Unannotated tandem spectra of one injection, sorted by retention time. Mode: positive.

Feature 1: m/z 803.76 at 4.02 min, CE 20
> 73.03 16
> 73.07 18
> 87.05 23
> 87.08 22
> 89.06 100
> 101.06 21
> 101.10 28
> 103.08 75
> 117.10 18
> 129.10 23
> 131.11 20
> 133.09 97
> 145.13 20
> 147.11 66
> 159.14 21
> 177.12 29
> 191.13 37
> 205.15 22
> 801.57 18

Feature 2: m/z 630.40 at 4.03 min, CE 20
> 89.06 14
> 181.08 53
> 299.14 13
> 414.31 100
> 415.31 23
> 427.16 21
> 432.32 46
> 433.32 15
> 450.33 68
> 451.33 20

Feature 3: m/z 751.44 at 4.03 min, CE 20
> 85.07 4
> 87.05 4
> 87.08 5
> 89.06 33
> 101.06 7
> 103.08 15
> 115.12 4
> 117.10 4
> 129.10 5
> 131.11 5
> 133.09 24
> 145.13 6
> 147.11 13
> 159.14 5
> 177.12 12
> 191.13 8
> 205.15 4
> 301.13 100
> 302.13 22
> 303.13 5
> 450.33 4
> 751.44 9
> 751.53 4
> 751.74 4

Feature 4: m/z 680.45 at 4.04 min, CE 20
> 87.05 6
> 87.08 6
> 89.06 41
> 101.06 8
> 103.08 17
> 129.10 6
> 133.09 25
> 145.13 7
> 147.11 15
> 177.12 7
> 191.13 9
> 232.16 10
> 233.10 6
> 414.31 69
> 415.31 18
> 432.32 31
> 433.32 8
> 450.33 100
> 451.33 23
> 663.47 19
> 664.47 8

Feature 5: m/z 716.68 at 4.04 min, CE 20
> 87.05 19
> 87.08 21
> 89.06 100
> 101.06 26
> 101.10 19
> 103.08 38
> 115.12 18
> 117.10 12
> 129.10 12
> 133.09 61
> 145.13 15
> 147.11 42
> 159.14 14
> 161.12 12
> 177.12 17
> 191.13 24
> 293.20 11
> 450.33 24
> 451.33 11

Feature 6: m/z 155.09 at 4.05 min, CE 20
> 67.03 6
> 69.06 1
> 70.07 10
> 82.07 19
> 100.08 27
> 101.08 1
> 109.08 100
> 110.08 6
> 128.08 79
> 129.08 5
> 155.09 4

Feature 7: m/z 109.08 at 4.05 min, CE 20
> 67.03 49
> 82.07 52
> 109.08 100

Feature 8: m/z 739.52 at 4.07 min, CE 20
> 85.07 11
> 87.05 18
> 87.08 17
> 89.06 100
> 101.06 16
> 101.10 15
> 103.08 55
> 115.12 15
> 117.10 13
> 131.11 13
> 133.09 65
> 145.13 11
> 147.11 37
> 177.12 28
> 191.13 20
> 205.15 14
> 249.17 14
> 450.33 10

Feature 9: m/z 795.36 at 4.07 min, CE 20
> 73.07 11
> 87.05 14
> 87.08 22
> 89.06 100
> 101.06 22
> 101.10 18
> 103.08 43
> 115.12 13
> 117.10 17
> 129.10 20
> 131.11 12
> 133.09 70
> 145.13 20
> 147.11 36
> 159.14 19
> 161.12 12
> 177.12 17
> 191.13 24
> 205.15 11
> 450.33 22
> 792.56 13
> 794.97 12
> 795.16 11

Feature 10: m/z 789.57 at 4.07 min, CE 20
> 87.05 16
> 87.09 19
> 89.06 100
> 101.06 16
> 101.10 19
> 103.08 43
> 117.10 18
> 131.11 20
> 133.09 82
> 145.13 12
> 147.11 57
> 159.14 21
> 177.12 23
> 184.08 18
> 191.13 30
> 235.16 15
> 786.61 15
> 787.62 18

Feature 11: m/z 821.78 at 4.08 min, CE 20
> 87.08 15
> 89.06 100
> 101.06 20
> 101.10 13
> 103.08 41
> 115.12 14
> 117.10 14
> 131.11 13
> 133.09 56
> 147.11 40
> 159.14 14
> 161.12 13
> 177.12 21
> 191.13 20
> 205.15 15
> 235.16 13
> 450.33 15
> 821.58 16

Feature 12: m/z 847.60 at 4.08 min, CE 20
> 87.05 28
> 89.06 100
> 101.10 24
> 103.08 73
> 117.10 27
> 133.09 91
> 145.13 26
> 147.11 39
> 177.12 33
> 191.13 34
> 205.15 21

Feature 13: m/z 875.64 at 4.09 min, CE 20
> 87.08 10
> 89.06 41
> 101.06 11
> 101.10 9
> 103.08 14
> 115.12 10
> 133.09 27
> 145.13 10
> 147.11 25
> 159.14 12
> 177.12 14
> 191.13 13
> 432.32 12
> 450.33 100
> 451.33 27
> 467.36 21
> 858.61 21
> 875.65 17

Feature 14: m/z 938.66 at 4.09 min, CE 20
> 450.33 100

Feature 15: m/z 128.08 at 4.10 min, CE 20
> 70.07 100
> 100.08 89
> 128.07 21

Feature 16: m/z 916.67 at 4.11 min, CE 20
> 89.06 7
> 103.08 3
> 131.11 4
> 133.09 5
> 191.13 3
> 414.31 6
> 432.32 19
> 433.32 4
> 450.33 100
> 451.33 24
> 452.34 5
> 467.36 16
> 468.36 6
> 471.18 11
> 899.64 44
> 900.65 24
> 901.65 9
> 916.67 8

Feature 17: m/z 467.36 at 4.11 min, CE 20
> 76.04 5
> 158.09 5
> 161.14 3
> 175.15 2
> 189.17 1
> 201.17 3
> 215.18 3
> 238.15 2
> 252.16 2
> 321.26 3
> 322.27 1
> 339.27 10
> 340.28 2
> 414.31 100
> 415.31 31
> 416.32 4
> 432.32 51
> 433.32 15
> 434.33 2
> 450.33 29
> 451.33 8

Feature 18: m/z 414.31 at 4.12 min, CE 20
> 76.04 29
> 181.08 40
> 414.31 100

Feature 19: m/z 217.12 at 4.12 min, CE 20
> 93.08 100
> 135.09 71

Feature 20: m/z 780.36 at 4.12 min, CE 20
> 73.03 10
> 85.07 8
> 87.05 9
> 87.08 17
> 89.06 81
> 101.06 11
> 101.10 15
> 103.08 36
> 115.12 9
> 117.10 12
> 129.10 12
> 131.11 8
> 133.09 45
> 145.13 12
> 147.11 34
> 159.15 13
> 161.12 9
> 173.12 8
> 177.12 17
> 184.08 14
> 191.13 29
> 205.15 10
> 333.15 100
> 334.16 14
> 450.33 10
> 777.55 9
> 780.36 9
> 780.56 13

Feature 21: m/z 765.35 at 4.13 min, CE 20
> 73.07 11
> 85.07 16
> 87.05 23
> 87.08 30
> 89.06 100
> 99.08 13
> 101.06 20
> 101.10 21
> 103.08 56
> 115.12 17
> 117.10 15
> 129.10 21
> 131.11 15
> 133.09 87
> 145.13 16
> 147.11 46
> 159.14 18
> 161.12 16
> 177.12 21
> 191.13 32
> 205.15 16
> 293.20 12
> 315.14 25
> 316.14 11
> 450.33 11
> 765.55 20
> 765.75 17

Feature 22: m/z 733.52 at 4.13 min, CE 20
> 73.03 14
> 73.07 14
> 85.07 18
> 87.05 15
> 87.08 16
> 89.06 100
> 99.08 11
> 101.06 19
> 101.10 17
> 103.08 50
> 117.10 13
> 129.10 11
> 131.08 10
> 133.09 78
> 145.13 11
> 147.11 35
> 159.14 18
> 177.12 16
> 191.13 28
> 205.15 22
> 249.18 11
> 285.13 10
> 731.52 12
> 733.53 14

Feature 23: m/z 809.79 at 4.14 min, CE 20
> 73.07 13
> 85.07 13
> 87.05 15
> 87.08 20
> 89.06 100
> 101.06 27
> 101.10 21
> 103.08 55
> 115.12 18
> 129.10 14
> 131.11 12
> 133.09 67
> 145.13 15
> 147.11 55
> 159.14 16
> 177.12 24
> 191.14 19
> 362.21 17
> 806.97 14
> 809.39 13
> 809.57 15
> 809.78 15

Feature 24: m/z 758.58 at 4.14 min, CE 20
> 73.07 11
> 87.05 15
> 87.08 18
> 89.06 81
> 101.06 15
> 101.10 13
> 103.08 47
> 115.12 15
> 117.10 15
> 129.10 12
> 133.09 66
> 145.13 13
> 147.11 36
> 159.14 15
> 161.12 11
> 177.12 18
> 184.08 47
> 191.13 26
> 205.15 12
> 235.16 9
> 450.33 10
> 758.58 100

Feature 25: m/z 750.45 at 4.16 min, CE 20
> 73.03 3
> 73.07 4
> 87.05 3
> 87.08 7
> 89.06 25
> 101.06 3
> 101.10 4
> 103.08 11
> 115.12 3
> 117.09 3
> 129.10 3
> 131.11 3
> 133.09 17
> 145.13 4
> 147.11 6
> 159.14 3
> 161.12 5
> 177.12 7
> 189.16 2
> 191.13 6
> 205.15 3
> 235.16 3
> 299.14 5
> 301.12 100
> 302.13 21
> 303.14 3
> 748.53 3
> 750.44 16

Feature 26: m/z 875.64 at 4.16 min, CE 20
> 89.06 25
> 103.08 16
> 115.12 5
> 117.10 5
> 133.09 13
> 147.11 8
> 159.14 6
> 177.12 5
> 191.14 8
> 432.32 14
> 450.33 100
> 451.33 28
> 452.34 6
> 467.36 17
> 468.37 7
> 858.62 25
> 859.63 14
> 875.64 14

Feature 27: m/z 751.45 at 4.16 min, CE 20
> 87.05 3
> 87.08 3
> 89.06 22
> 101.06 3
> 101.10 3
> 103.08 13
> 115.12 3
> 117.09 3
> 129.10 3
> 133.09 19
> 145.13 2
> 147.11 7
> 159.14 3
> 177.12 6
> 191.13 5
> 205.15 2
> 255.12 3
> 299.14 3
> 301.13 100
> 302.13 21
> 303.13 3
> 751.34 4
> 751.44 9

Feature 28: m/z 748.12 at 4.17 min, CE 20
> 87.05 4
> 87.09 4
> 89.06 20
> 101.06 3
> 103.08 10
> 117.10 3
> 129.10 3
> 131.11 3
> 133.09 15
> 145.13 4
> 147.11 8
> 159.14 3
> 161.12 2
> 177.12 4
> 189.16 2
> 191.13 7
> 205.15 3
> 235.16 2
> 255.12 2
> 299.15 7
> 301.13 100
> 302.13 15
> 450.33 2
> 745.54 3
> 748.13 2
> 748.33 2

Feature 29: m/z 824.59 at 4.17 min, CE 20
> 87.08 26
> 89.06 100
> 101.06 25
> 101.10 30
> 103.08 71
> 115.12 27
> 117.10 22
> 129.10 20
> 133.09 86
> 147.11 68
> 159.14 20
> 177.12 41
> 191.13 42
> 205.15 26
> 235.16 24
> 377.14 29
> 450.33 30
> 824.38 19
> 824.58 19

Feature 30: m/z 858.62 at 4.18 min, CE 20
> 87.08 20
> 89.06 54
> 101.10 10
> 103.08 31
> 115.12 11
> 133.09 35
> 145.13 14
> 147.11 25
> 177.12 20
> 191.14 22
> 391.20 11
> 414.31 23
> 432.32 38
> 433.31 11
> 450.33 100
> 451.34 29
> 858.61 36

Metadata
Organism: Homo sapiens
Acquired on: Bruker Impact II QqTOF
Study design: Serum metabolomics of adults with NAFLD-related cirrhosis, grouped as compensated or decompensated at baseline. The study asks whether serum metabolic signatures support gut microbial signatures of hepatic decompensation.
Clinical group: compensated NAFLD-related cirrhosis
Material: serum
Method: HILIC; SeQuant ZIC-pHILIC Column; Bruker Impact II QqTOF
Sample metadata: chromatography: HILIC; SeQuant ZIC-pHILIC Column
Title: Cirrhosis-related metabolomics study
Accession: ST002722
